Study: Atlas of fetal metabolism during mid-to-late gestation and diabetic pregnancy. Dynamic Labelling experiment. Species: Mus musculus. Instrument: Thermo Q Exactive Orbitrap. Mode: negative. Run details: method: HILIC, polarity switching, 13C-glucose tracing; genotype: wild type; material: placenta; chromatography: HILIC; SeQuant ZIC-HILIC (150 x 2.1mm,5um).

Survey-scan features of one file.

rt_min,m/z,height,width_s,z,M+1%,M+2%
8.55,318.8755,7.3e4,23,-,-,-
8.55,236.9015,6.2e4,16,-,-,-
8.55,196.8936,6.1e4,13,-,-,-
8.55,412.8809,6.1e4,13,-,-,-
8.55,262.0318,6.0e4,26,-,-,-
8.55,336.0608,6.0e4,16,-,-,-
8.55,96.9715,5.7e4,23,-,-,-
8.55,276.8654,5.5e4,26,-,-,-
8.55,554.8210,5.2e4,13,-,-,-
8.55,450.8365,4.8e4,16,-,-,-
8.55,532.8393,4.0e4,13,-,-,-
8.55,570.7950,3.9e4,13,-,-,-
8.55,220.8821,3.8e4,13,-,-,-
8.55,576.8027,3.6e4,19,-,-,-
8.55,592.7771,3.3e4,16,-,-,-
8.55,286.0124,3.1e4,81,-,-,-
8.55,387.1162,2.8e4,16,-,-,-
8.55,202.1185,2.4e4,16,-,-,-
8.55,445.0164,2.4e4,13,-,-,-
8.55,356.8316,2.4e4,13,-,-,-
8.55,252.9234,2.3e4,46,-,-,-
8.55,396.8526,2.0e4,13,-,-,-
8.55,396.8234,1.9e4,16,-,-,-
8.55,494.8004,1.9e4,23,-,-,-
8.55,356.8601,1.8e4,13,-,-,-
8.55,238.8933,1.8e4,13,-,-,-
8.55,144.1097,1.7e4,911,-,-,-
8.55,614.7586,1.7e4,13,-,-,-
8.55,269.2478,1.5e4,839,-,-,-
8.55,208.0965,1.5e4,23,-,-,-
8.55,521.8687,1.4e4,16,-,-,-
8.60,279.5656,1.7e5,16,2,24,-
8.60,349.0206,1.5e5,16,-,-,-
8.60,238.9094,7.7e4,40,-,-,-
8.60,158.9426,7.4e4,84,-,-,-
8.60,467.0329,7.3e4,16,-,-,-
8.60,582.1200,4.7e4,16,-,-,-
8.60,261.0369,4.5e4,16,-,-,-
8.60,610.1638,4.5e4,16,-,-,-
8.60,300.8839,4.1e4,74,-,-,-
8.60,340.8573,3.7e4,23,-,-,-
8.60,316.8578,3.3e4,23,-,-,-
8.60,358.8682,3.2e4,29,-,-,-
8.60,326.9726,2.5e4,20,-,-,-
8.60,478.8264,2.4e4,26,-,-,-
8.60,269.0536,2.4e4,13,-,-,-
8.60,255.0742,2.0e4,16,-,-,-
8.60,398.1293,2.0e4,39,-,-,-
8.60,154.9268,1.5e4,13,-,-,-
8.60,372.9306,1.5e4,13,-,-,-
8.65,135.0196,1.6e5,26,-,-,-
8.65,260.8915,9.9e4,57,-,-,-
8.65,154.9948,6.9e4,23,-,-,-
8.65,308.9910,6.4e4,16,-,-,-
8.65,240.8887,4.8e4,84,-,-,-
8.65,348.9542,4.3e4,23,-,-,-
8.65,378.9798,4.3e4,26,-,-,-
8.65,96.9720,4.2e4,36,-,-,-
8.65,117.0089,3.9e4,23,-,-,-
8.65,133.0041,3.4e4,19,-,-,-
8.65,380.8501,2.5e4,26,-,-,-
8.65,132.9966,2.5e4,16,-,-,-
8.65,145.0500,2.2e4,76,-,-,-
8.65,468.9124,1.9e4,20,-,-,-
8.65,276.8943,1.6e4,16,-,-,-
8.65,500.8085,1.6e4,20,-,-,-
8.65,122.0315,1.3e4,26,-,-,-
8.71,152.0009,1.0e5,26,-,-,-
8.71,306.0825,7.4e4,13,-,-,-
8.71,195.9910,5.9e4,27,-,-,-
8.71,602.0592,3.2e4,13,-,-,-
8.71,314.9645,2.1e4,26,-,-,-
8.76,236.9870,9.4e4,16,-,-,-
8.76,143.0447,7.4e4,20,-,-,-
8.76,526.0640,5.5e4,16,-,-,-
8.76,320.0744,3.9e4,13,-,-,-
8.76,292.0423,3.8e4,16,-,-,-
8.76,177.0328,3.3e4,16,-,-,-
8.76,520.0561,3.3e4,13,-,-,-
8.76,241.5441,2.8e4,13,-,-,-
8.76,175.0171,2.7e4,13,-,-,-
8.76,83.0124,2.6e4,24,-,-,-
8.76,119.0335,2.1e4,26,-,-,-
8.76,269.2115,1.5e4,440,-,-,-
8.82,283.0291,1.5e5,13,-,-,-
8.82,217.0288,1.5e5,13,-,-,-
8.82,125.0230,1.5e5,16,-,-,-
8.82,117.0179,1.4e5,23,-,-,-
8.82,228.9955,1.3e5,27,-,-,-
8.82,228.0478,1.3e5,16,-,-,-
8.82,101.0230,1.2e5,30,-,-,-
8.82,195.0498,1.2e5,51,-,-,-
8.82,99.0074,1.0e5,16,-,-,-
8.82,320.9960,1.0e5,16,-,-,-
8.82,241.0292,9.4e4,13,-,-,-
8.82,141.0179,9.4e4,16,-,-,-
8.82,157.0104,8.6e4,27,-,-,-
8.82,219.0477,6.8e4,13,-,-,-
8.82,143.0335,6.7e4,23,-,-,-
8.82,177.0392,6.4e4,16,-,-,-
